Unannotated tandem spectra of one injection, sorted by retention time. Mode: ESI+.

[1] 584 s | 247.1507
strong (>30%): 124.059
medium (5-30%): 83.025 107.027 125.061 148.061 165.092
weak (<5%): 135.940 160.051 205.091

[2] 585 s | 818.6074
strong (>30%): 146.957 184.052 759.533 760.534 818.608
medium (5-30%): 613.553 635.538 636.543 761.534 816.605

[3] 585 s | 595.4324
strong (>30%): 337.168 339.184 593.416 595.430
medium (5-30%): 323.188 325.200 340.187 341.198 343.211 592.681

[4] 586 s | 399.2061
strong (>30%): 399.206
medium (5-30%): 115.938 184.864 340.189 341.196 357.196
weak (<5%): 95.055 109.068 159.099 173.068

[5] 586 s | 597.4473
strong (>30%): 325.202 339.183 595.431 597.446
medium (5-30%): 323.188 326.206 338.170 340.186 341.198 594.420

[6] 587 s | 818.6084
strong (>30%): 635.539 759.533 760.539 818.605
medium (5-30%): 146.956 184.052 613.556 636.543 761.536 816.572

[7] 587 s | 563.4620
strong (>30%): 563.462
medium (5-30%): 282.265 310.299 560.518 561.371 561.439
weak (<5%): 299.295 377.295 501.392 560.437

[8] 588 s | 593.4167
strong (>30%): 339.183 593.417
medium (5-30%): 323.188 325.201 337.168 338.170 341.197 590.439 591.403 591.455

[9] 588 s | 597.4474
strong (>30%): 595.431 597.446
medium (5-30%): 325.201 339.182 341.199 343.216 594.422 594.548
weak (<5%): 313.262 338.167

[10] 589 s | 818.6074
strong (>30%): 635.537 759.530 760.537 816.566 818.608
medium (5-30%): 146.956 184.053 323.102 636.539 761.538

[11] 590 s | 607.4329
strong (>30%): 607.433
weak (<5%): 161.071 321.170 338.174 339.183 340.186 347.246 589.422 590.431 605.451

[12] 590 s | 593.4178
strong (>30%): 593.417
medium (5-30%): 337.166
weak (<5%): 313.267 325.204 338.170 339.184 341.199 355.180 590.449 591.401

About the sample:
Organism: Sarcophyton glaucum
MS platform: maXis
Study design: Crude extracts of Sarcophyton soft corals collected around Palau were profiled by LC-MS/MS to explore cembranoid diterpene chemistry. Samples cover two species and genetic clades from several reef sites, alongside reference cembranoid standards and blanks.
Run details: strain: S. glaucum clade D; extract: dichloromethane-methanol (1:1); method: C18 reverse phase, ESI positive, maXis; material: soft coral crude extract; latitude and longitude as deposited: 7.54 N, 134.47 E; setting: West Channel
Data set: Sarcophyton coral samples from Palau
